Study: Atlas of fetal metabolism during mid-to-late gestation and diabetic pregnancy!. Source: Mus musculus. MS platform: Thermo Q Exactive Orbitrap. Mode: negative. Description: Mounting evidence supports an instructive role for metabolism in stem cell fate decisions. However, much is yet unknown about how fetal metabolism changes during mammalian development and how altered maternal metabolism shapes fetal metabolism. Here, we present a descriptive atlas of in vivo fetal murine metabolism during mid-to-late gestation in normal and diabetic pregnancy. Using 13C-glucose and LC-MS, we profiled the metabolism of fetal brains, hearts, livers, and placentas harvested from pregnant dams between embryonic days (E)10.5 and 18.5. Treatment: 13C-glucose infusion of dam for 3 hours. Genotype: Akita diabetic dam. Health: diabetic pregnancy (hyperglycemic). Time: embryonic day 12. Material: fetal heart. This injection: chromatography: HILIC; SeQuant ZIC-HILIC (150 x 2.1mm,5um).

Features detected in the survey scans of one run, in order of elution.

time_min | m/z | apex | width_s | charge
10.63 | 216.917 | 7.4e4 | 27 | -
10.63 | 230.963 | 6.2e4 | 38 | -
10.63 | 224.019 | 4.9e4 | 17 | -
10.63 | 192.909 | 4.5e4 | 24 | -
10.63 | 158.008 | 4.3e4 | 17 | -
10.63 | 238.900 | 3.8e4 | 27 | -
10.63 | 86.023 | 3.6e4 | 21 | -
10.63 | 330.028 | 3.5e4 | 27 | -
10.63 | 176.931 | 3.2e4 | 24 | -
10.63 | 307.984 | 2.5e4 | 27 | -
10.63 | 264.898 | 2.1e4 | 24 | -
10.63 | 258.881 | 1.8e4 | 24 | -
10.63 | 242.903 | 1.7e4 | 17 | -
10.63 | 240.879 | 1.4e4 | 21 | -
10.63 | 236.911 | 1.2e4 | 24 | -
10.68 | 170.995 | 1.1e5 | 97 | -
10.68 | 224.905 | 7.1e4 | 27 | -
10.68 | 94.991 | 5.2e4 | 72 | -
10.68 | 237.039 | 3.9e4 | 24 | -
10.68 | 260.882 | 2.2e4 | 24 | -
10.68 | 139.005 | 1.8e4 | 451 | -
10.74 | 175.015 | 1.2e5 | 17 | 1
10.74 | 136.014 | 8.5e4 | 21 | -
10.74 | 130.021 | 7.8e4 | 21 | -
10.74 | 182.936 | 7.4e4 | 96 | -
10.74 | 111.007 | 6.1e4 | 21 | -
10.74 | 182.896 | 4.5e4 | 69 | -
10.74 | 131.024 | 2.5e4 | 17 | -
10.74 | 181.013 | 2.4e4 | 17 | -
10.74 | 354.060 | 2.3e4 | 14 | -
10.74 | 184.932 | 2.3e4 | 31 | -
10.74 | 112.010 | 1.4e4 | 14 | -
10.74 | 219.050 | 1.3e4 | 17 | -
10.74 | 343.062 | 1.1e4 | 42 | -
10.74 | 155.019 | 1.0e4 | 14 | -
10.74 | 94.969 | 8.2e3 | 107 | -
10.74 | 254.874 | 8.1e3 | 24 | -
10.80 | 187.023 | 8.9e4 | 18 | -
10.80 | 604.067 | 7.9e4 | 18 | 1
10.80 | 182.954 | 7.0e4 | 207 | -
10.80 | 182.928 | 2.5e4 | 72 | -
10.80 | 610.087 | 1.6e4 | 14 | -
10.80 | 184.985 | 1.5e4 | 32 | -
10.80 | 154.013 | 1.5e4 | 18 | -
10.80 | 607.077 | 1.5e4 | 18 | -
10.80 | 125.023 | 1.4e4 | 28 | -
10.80 | 262.056 | 1.3e4 | 14 | -
10.80 | 202.933 | 8.5e3 | 18 | -
10.85 | 182.956 | 7.3e4 | 35 | -
10.85 | 148.990 | 3.8e4 | 31 | -
10.85 | 163.014 | 2.4e4 | 24 | -
10.85 | 207.003 | 2.1e4 | 28 | -
10.85 | 252.945 | 2.0e4 | 31 | -
10.85 | 366.025 | 2.0e4 | 18 | -
10.85 | 235.952 | 1.6e4 | 76 | -
10.85 | 126.054 | 9.1e3 | 28 | -
10.85 | 166.045 | 9.0e3 | 24 | -
10.85 | 248.079 | 7.6e3 | 48 | -
10.92 | 209.008 | 1.5e5 | 17 | 1
10.92 | 192.918 | 3.1e4 | 103 | -
10.92 | 152.925 | 2.9e4 | 107 | -
10.92 | 154.964 | 2.8e4 | 24 | -
10.92 | 180.951 | 2.0e4 | 117 | -
10.92 | 190.997 | 1.5e4 | 14 | -
10.92 | 260.891 | 1.5e4 | 86 | -
10.92 | 328.057 | 1.1e4 | 110 | -
10.97 | 248.938 | 9.9e4 | 17 | -
10.97 | 246.935 | 8.5e4 | 17 | -
10.97 | 326.915 | 8.5e4 | 17 | -
10.97 | 250.941 | 8.3e4 | 17 | -
10.97 | 328.918 | 7.5e4 | 17 | -
10.97 | 324.912 | 7.2e4 | 17 | -
10.97 | 247.937 | 4.1e4 | 17 | -
10.97 | 325.914 | 4.1e4 | 17 | -
10.97 | 157.013 | 3.5e4 | 17 | -
10.97 | 139.997 | 2.7e4 | 21 | -
10.97 | 348.897 | 2.3e4 | 17 | -
10.97 | 346.894 | 2.0e4 | 17 | -
10.97 | 350.900 | 1.8e4 | 17 | -
10.97 | 167.943 | 1.6e4 | 117 | -
10.97 | 347.986 | 1.4e4 | 93 | -
10.97 | 215.091 | 8.3e3 | 144 | -
11.03 | 183.003 | 2.0e5 | 17 | 1
11.03 | 139.013 | 1.9e5 | 17 | -
11.03 | 286.012 | 3.6e4 | 103 | -
11.03 | 173.956 | 2.1e4 | 83 | -
11.03 | 128.070 | 1.3e4 | 83 | -
11.03 | 95.023 | 1.2e4 | 42 | -
11.03 | 272.921 | 1.2e4 | 103 | -
11.03 | 339.198 | 1.1e4 | 451 | -
11.03 | 227.091 | 8.7e3 | 62 | -
11.03 | 184.926 | 8.4e3 | 38 | -
11.03 | 180.988 | 7.3e3 | 52 | -
11.09 | 172.956 | 1.8e5 | 80 | -
11.09 | 224.914 | 6.2e4 | 103 | -
11.09 | 304.077 | 4.1e4 | 17 | -
11.09 | 154.946 | 2.2e4 | 86 | -
11.09 | 182.998 | 1.3e4 | 42 | -
11.09 | 213.003 | 1.2e4 | 21 | -
11.09 | 232.923 | 1.1e4 | 287 | -
11.09 | 236.920 | 1.0e4 | 93 | -
11.09 | 205.034 | 9.5e3 | 17 | -
11.09 | 214.070 | 7.7e3 | 55 | -
11.15 | 304.060 | 8.6e4 | 21 | -
11.15 | 182.956 | 6.6e4 | 18 | -
11.15 | 189.123 | 1.7e4 | 24 | -
11.15 | 174.916 | 1.6e4 | 103 | -
11.15 | 161.092 | 1.6e4 | 24 | -
11.15 | 326.041 | 1.5e4 | 21 | -
11.15 | 330.879 | 1.1e4 | 90 | -
11.15 | 235.180 | 9.9e3 | 393 | -
11.15 | 295.036 | 7.7e3 | 18 | -
11.15 | 164.034 | 7.7e3 | 72 | -
11.15 | 336.993 | 7.3e3 | 14 | -
11.21 | 131.081 | 1.9e5 | 24 | 1
11.21 | 308.056 | 5.7e4 | 319 | -
11.21 | 216.927 | 2.2e4 | 130 | -
11.21 | 307.994 | 2.0e4 | 103 | -
11.21 | 422.086 | 1.9e4 | 18 | -
11.21 | 251.040 | 1.8e4 | 31 | -
11.21 | 198.014 | 1.7e4 | 18 | -
11.21 | 126.029 | 1.3e4 | 41 | -
11.21 | 178.024 | 1.3e4 | 14 | -
11.21 | 282.905 | 1.0e4 | 69 | -
11.21 | 313.014 | 9.0e3 | 21 | -
11.26 | 171.073 | 2.3e4 | 18 | -
11.26 | 174.953 | 1.3e4 | 117 | -
11.26 | 205.049 | 1.2e4 | 21 | -
11.26 | 189.072 | 1.2e4 | 21 | -
11.26 | 215.063 | 9.8e3 | 18 | -
11.26 | 343.010 | 9.3e3 | 14 | -
11.26 | 370.019 | 8.4e3 | 28 | -
11.26 | 96.991 | 8.1e3 | 96 | -
11.26 | 204.004 | 7.5e3 | 14 | -
11.32 | 161.008 | 1.1e5 | 18 | -
11.32 | 264.907 | 3.1e4 | 93 | -
11.32 | 196.927 | 1.7e4 | 93 | -
11.32 | 172.916 | 1.2e4 | 100 | -
11.32 | 242.913 | 8.9e3 | 83 | -
11.38 | 158.942 | 8.2e4 | 107 | -
11.38 | 223.023 | 4.4e4 | 21 | -
11.38 | 280.872 | 1.4e4 | 96 | -
11.38 | 238.887 | 1.3e4 | 90 | -
11.38 | 346.843 | 8.5e3 | 83 | -
11.38 | 220.899 | 8.2e3 | 79 | -
11.44 | 242.872 | 1.9e5 | 27 | -
11.44 | 239.870 | 1.8e5 | 24 | -
11.44 | 236.869 | 1.8e5 | 27 | -
11.44 | 162.892 | 1.3e5 | 24 | -
11.44 | 160.891 | 8.8e4 | 24 | -
11.44 | 159.892 | 8.5e4 | 24 | -
11.44 | 156.893 | 8.0e4 | 24 | -
11.44 | 163.997 | 7.3e4 | 24 | -
11.44 | 164.894 | 5.2e4 | 24 | -
11.44 | 161.892 | 5.2e4 | 24 | -
11.44 | 158.892 | 5.0e4 | 24 | -
11.44 | 262.852 | 2.5e4 | 24 | -
11.44 | 241.869 | 2.5e4 | 27 | -
11.44 | 260.851 | 1.9e4 | 20 | -
11.44 | 256.853 | 1.4e4 | 24 | -
11.44 | 259.852 | 1.3e4 | 20 | -
11.44 | 261.852 | 1.2e4 | 17 | -
11.44 | 240.142 | 1.1e4 | 437 | -
11.44 | 320.849 | 1.1e4 | 17 | -
11.44 | 258.851 | 8.7e3 | 14 | -
11.44 | 394.849 | 8.6e3 | 76 | -
11.44 | 221.117 | 7.7e3 | 14 | -
11.49 | 318.847 | 2.5e4 | 24 | -
11.49 | 316.846 | 2.3e4 | 24 | -
11.49 | 315.847 | 1.7e4 | 24 | -
11.49 | 312.848 | 1.6e4 | 24 | -
11.49 | 235.870 | 1.4e4 | 27 | -
11.49 | 367.234 | 1.3e4 | 27 | -
11.49 | 314.846 | 1.3e4 | 21 | -
11.49 | 429.233 | 1.3e4 | 24 | -
11.49 | 317.847 | 1.2e4 | 20 | -
11.49 | 127.013 | 1.2e4 | 129 | -
11.49 | 302.844 | 1.0e4 | 14 | -
11.49 | 243.871 | 9.0e3 | 17 | -
11.49 | 327.984 | 7.7e3 | 86 | -
11.55 | 262.907 | 2.1e4 | 93 | -
11.55 | 184.953 | 1.9e4 | 157 | -
11.55 | 334.895 | 1.5e4 | 90 | -
11.55 | 187.119 | 1.2e4 | 17 | -
11.55 | 184.874 | 9.4e3 | 17 | -
11.55 | 76.011 | 7.4e3 | 420 | -
11.60 | 156.003 | 1.0e5 | 17 | -
11.60 | 601.007 | 6.3e4 | 17 | 1
11.60 | 585.044 | 5.2e4 | 17 | -
11.60 | 582.034 | 4.5e4 | 17 | 1
11.60 | 173.008 | 3.3e4 | 31 | -
11.60 | 417.234 | 2.9e4 | 31 | -
11.60 | 622.989 | 2.7e4 | 20 | 1
11.60 | 112.014 | 1.8e4 | 24 | -
11.60 | 584.041 | 1.5e4 | 17 | -
11.60 | 289.009 | 1.4e4 | 17 | -
11.60 | 240.021 | 1.1e4 | 93 | -
11.60 | 266.037 | 9.4e3 | 93 | -
11.60 | 604.016 | 9.1e3 | 14 | -
11.60 | 406.900 | 8.0e3 | 58 | -
11.66 | 235.024 | 3.7e4 | 21 | -
11.66 | 222.998 | 1.0e4 | 24 | -
11.66 | 280.881 | 9.0e3 | 69 | -
11.66 | 141.054 | 7.3e3 | 31 | -
11.72 | 94.991 | 7.7e4 | 59 | -
11.72 | 166.013 | 3.4e4 | 27 | -
11.72 | 159.112 | 2.6e4 | 24 | -
11.72 | 237.039 | 1.2e4 | 14 | -
11.72 | 199.105 | 7.3e3 | 14 | -
11.77 | 312.913 | 1.1e4 | 90 | -
11.77 | 314.885 | 8.1e3 | 79 | -
11.77 | 95.984 | 8.0e3 | 41 | -
11.83 | 182.898 | 4.5e4 | 45 | -
11.83 | 294.902 | 3.0e4 | 97 | -
11.83 | 182.946 | 2.1e4 | 44 | -
11.83 | 312.901 | 1.4e4 | 86 | -
11.83 | 189.957 | 1.1e4 | 86 | -
11.83 | 214.932 | 9.1e3 | 86 | -
11.89 | 94.991 | 8.4e4 | 17 | -
11.89 | 116.914 | 2.4e4 | 24 | -
11.89 | 273.882 | 1.9e4 | 51 | -
11.89 | 310.876 | 1.4e4 | 93 | -
11.89 | 116.961 | 1.4e4 | 38 | -
11.89 | 116.930 | 1.2e4 | 68 | -
11.89 | 288.886 | 1.1e4 | 83 | -
11.89 | 258.868 | 9.8e3 | 24 | -
11.89 | 116.936 | 9.5e3 | 17 | -
11.89 | 132.983 | 9.1e3 | 75 | -
11.89 | 271.907 | 8.2e3 | 27 | -
11.94 | 99.924 | 2.2e4 | 98 | -
11.94 | 258.891 | 2.2e4 | 97 | -
11.94 | 116.931 | 2.2e4 | 58 | -
11.94 | 244.874 | 2.1e4 | 38 | -
11.94 | 116.923 | 1.9e4 | 27 | -
11.94 | 140.981 | 1.9e4 | 17 | -
11.94 | 290.893 | 1.5e4 | 38 | -
11.94 | 306.896 | 1.5e4 | 93 | -
11.94 | 330.038 | 1.1e4 | 113 | -
11.94 | 355.999 | 9.8e3 | 86 | -
11.94 | 485.197 | 9.5e3 | 21 | -
11.94 | 415.990 | 8.5e3 | 83 | -
11.94 | 212.877 | 8.5e3 | 17 | -
11.94 | 234.944 | 8.4e3 | 31 | -
11.94 | 242.102 | 7.9e3 | 89 | -
11.94 | 146.986 | 7.4e3 | 100 | -
11.94 | 278.849 | 7.1e3 | 27 | -
11.94 | 186.932 | 7.1e3 | 61 | -
12.01 | 195.904 | 1.9e5 | 58 | 1
12.01 | 114.932 | 1.3e5 | 57 | -
12.01 | 272.882 | 9.5e4 | 48 | -
12.01 | 118.925 | 6.6e4 | 61 | -
12.01 | 192.910 | 6.4e4 | 58 | -
12.01 | 178.902 | 4.7e4 | 78 | -
12.01 | 246.929 | 4.2e4 | 100 | -
12.01 | 138.909 | 4.1e4 | 57 | -
12.01 | 196.902 | 4.0e4 | 61 | -
12.01 | 156.919 | 3.2e4 | 57 | -
12.01 | 328.015 | 1.9e4 | 64 | -
12.01 | 204.004 | 1.2e4 | 17 | -
12.01 | 355.096 | 1.2e4 | 113 | -
12.01 | 256.889 | 1.2e4 | 93 | -
12.01 | 179.034 | 1.1e4 | 65 | -
12.01 | 206.936 | 1.0e4 | 90 | -
12.01 | 188.953 | 9.6e3 | 86 | -
12.01 | 371.964 | 9.2e3 | 83 | -
12.01 | 176.894 | 9.1e3 | 35 | -
12.01 | 181.957 | 8.4e3 | 79 | -
12.01 | 284.866 | 8.4e3 | 17 | -
12.01 | 156.907 | 8.1e3 | 20 | -
12.01 | 305.971 | 8.1e3 | 41 | -
12.01 | 234.931 | 7.8e3 | 61 | -
12.01 | 327.953 | 7.6e3 | 27 | -
12.06 | 323.145 | 1.2e5 | 27 | 1
12.06 | 345.126 | 3.0e4 | 24 | -
12.06 | 134.893 | 2.6e4 | 61 | -
12.06 | 241.009 | 2.5e4 | 38 | -
12.06 | 116.923 | 2.1e4 | 65 | -
12.06 | 328.878 | 1.9e4 | 93 | -
12.06 | 240.889 | 1.3e4 | 107 | -
12.06 | 196.894 | 1.2e4 | 54 | -
12.06 | 367.108 | 1.1e4 | 20 | -
12.06 | 236.886 | 1.0e4 | 65 | -
12.06 | 231.914 | 1.0e4 | 93 | -
12.06 | 116.933 | 9.6e3 | 64 | -
12.06 | 144.966 | 8.5e3 | 88 | -
12.06 | 274.879 | 7.6e3 | 38 | -
12.12 | 116.940 | 2.9e4 | 24 | -
12.12 | 316.889 | 2.8e4 | 65 | -
12.12 | 215.046 | 2.4e4 | 434 | -
12.12 | 184.937 | 2.1e4 | 96 | -
12.12 | 320.894 | 1.6e4 | 37 | -
12.12 | 176.009 | 1.4e4 | 17 | -
12.12 | 194.938 | 1.1e4 | 76 | -
12.12 | 168.960 | 8.8e3 | 55 | -
12.12 | 116.910 | 8.1e3 | 44 | -
12.12 | 200.910 | 7.9e3 | 44 | -
12.18 | 216.852 | 1.8e4 | 34 | -
12.18 | 290.016 | 1.2e4 | 93 | -
12.18 | 284.047 | 1.1e4 | 90 | -
12.18 | 190.917 | 1.1e4 | 100 | -
12.18 | 172.884 | 1.1e4 | 38 | -
12.18 | 300.902 | 9.9e3 | 65 | -
12.18 | 180.065 | 9.0e3 | 509 | -
12.18 | 168.057 | 8.8e3 | 209 | -
12.18 | 360.887 | 8.4e3 | 24 | -
12.18 | 76.990 | 8.4e3 | 113 | -
12.18 | 136.890 | 8.2e3 | 41 | -
12.23 | 298.912 | 3.0e4 | 156 | -
12.23 | 116.913 | 3.0e4 | 51 | -
12.23 | 182.997 | 2.4e4 | 40 | -
12.23 | 253.079 | 1.0e4 | 123 | -
12.23 | 116.945 | 9.3e3 | 21 | -
12.23 | 145.982 | 9.2e3 | 103 | -
12.29 | 210.003 | 1.1e5 | 20 | -
12.29 | 182.934 | 6.7e4 | 31 | -
12.29 | 112.002 | 5.0e4 | 20 | -
12.29 | 183.987 | 3.6e4 | 20 | -
12.29 | 183.030 | 3.6e4 | 17 | -
12.29 | 141.054 | 8.5e3 | 256 | -
12.29 | 99.970 | 7.2e3 | 17 | -
12.35 | 185.008 | 2.4e4 | 17 | -
12.35 | 160.934 | 2.1e4 | 74 | -
12.35 | 182.927 | 1.7e4 | 34 | -
12.35 | 391.001 | 1.4e4 | 34 | -
12.35 | 141.018 | 1.2e4 | 229 | -
12.35 | 321.013 | 1.1e4 | 30 | -
12.35 | 248.079 | 1.0e4 | 145 | -
12.35 | 249.003 | 9.0e3 | 14 | -
12.40 | 357.025 | 3.7e4 | 34 | -
12.40 | 269.022 | 1.5e4 | 68 | -
12.40 | 440.104 | 1.5e4 | 27 | -
12.40 | 169.085 | 1.2e4 | 67 | -
12.40 | 281.030 | 9.8e3 | 16 | -
12.40 | 245.053 | 7.8e3 | 16 | -
12.40 | 498.124 | 7.4e3 | 17 | -
12.46 | 185.089 | 1.9e5 | 27 | 1
12.46 | 313.185 | 1.8e5 | 23 | 1
12.46 | 198.987 | 1.5e5 | 16 | 1
12.46 | 265.056 | 1.2e5 | 27 | 1
12.46 | 229.079 | 9.6e4 | 27 | -
12.46 | 219.065 | 9.4e4 | 27 | -
12.46 | 203.087 | 8.3e4 | 30 | -
12.46 | 115.919 | 7.9e4 | 23 | -
12.46 | 182.936 | 7.6e4 | 106 | -
12.46 | 245.022 | 6.1e4 | 23 | -
12.46 | 251.061 | 5.4e4 | 27 | -
12.46 | 223.087 | 4.3e4 | 30 | 1
12.46 | 269.072 | 4.1e4 | 27 | -
12.46 | 234.003 | 4.0e4 | 20 | -
12.46 | 319.062 | 3.9e4 | 23 | -
12.46 | 287.038 | 3.8e4 | 34 | -
12.46 | 334.140 | 3.7e4 | 27 | -
12.46 | 188.993 | 3.6e4 | 27 | -
12.46 | 243.080 | 3.3e4 | 30 | -
12.46 | 356.185 | 2.7e4 | 27 | -
12.46 | 276.931 | 2.6e4 | 139 | -
12.46 | 331.182 | 2.4e4 | 16 | -
12.46 | 238.912 | 2.3e4 | 57 | -
12.46 | 201.032 | 2.2e4 | 20 | -
12.46 | 419.148 | 2.1e4 | 16 | -
12.46 | 241.085 | 2.0e4 | 27 | -
12.46 | 293.175 | 2.0e4 | 448 | -
12.46 | 381.202 | 1.9e4 | 478 | -
12.46 | 212.087 | 1.9e4 | 34 | -
12.46 | 351.181 | 1.9e4 | 16 | -
12.46 | 413.131 | 1.8e4 | 16 | -
12.46 | 353.177 | 1.8e4 | 16 | -
12.46 | 374.133 | 1.7e4 | 27 | -
12.46 | 327.030 | 1.6e4 | 30 | -
12.46 | 371.174 | 1.6e4 | 16 | -
12.46 | 347.160 | 1.5e4 | 16 | -
12.46 | 453.123 | 1.5e4 | 20 | -
12.46 | 230.075 | 1.4e4 | 20 | -
12.46 | 281.021 | 1.4e4 | 27 | -
12.46 | 307.028 | 1.3e4 | 23 | -
12.46 | 337.184 | 1.3e4 | 27 | -
12.46 | 267.035 | 1.3e4 | 20 | -
12.46 | 361.149 | 1.3e4 | 313 | -
12.46 | 154.997 | 1.3e4 | 16 | -
12.46 | 476.143 | 1.1e4 | 23 | -
12.46 | 203.055 | 1.1e4 | 13 | -
12.46 | 190.013 | 9.5e3 | 20 | -
12.46 | 459.140 | 9.2e3 | 16 | -
12.46 | 386.180 | 7.4e3 | 41 | -
12.52 | 291.054 | 6.0e4 | 27 | -
12.52 | 285.037 | 6.0e4 | 34 | -
12.52 | 309.052 | 2.8e4 | 34 | -
12.52 | 252.014 | 2.7e4 | 20 | -
12.52 | 269.060 | 1.9e4 | 27 | -
12.52 | 206.008 | 1.9e4 | 20 | -
12.52 | 433.143 | 1.7e4 | 20 | -
12.52 | 100.932 | 1.7e4 | 20 | -
12.52 | 263.080 | 1.6e4 | 30 | -
12.52 | 170.081 | 1.5e4 | 595 | -
12.52 | 146.094 | 1.3e4 | 13 | -
12.52 | 289.058 | 1.2e4 | 30 | -
12.52 | 116.919 | 1.2e4 | 48 | -
12.52 | 301.064 | 1.2e4 | 23 | -
12.52 | 205.085 | 1.1e4 | 27 | -
12.52 | 385.014 | 1.1e4 | 20 | -
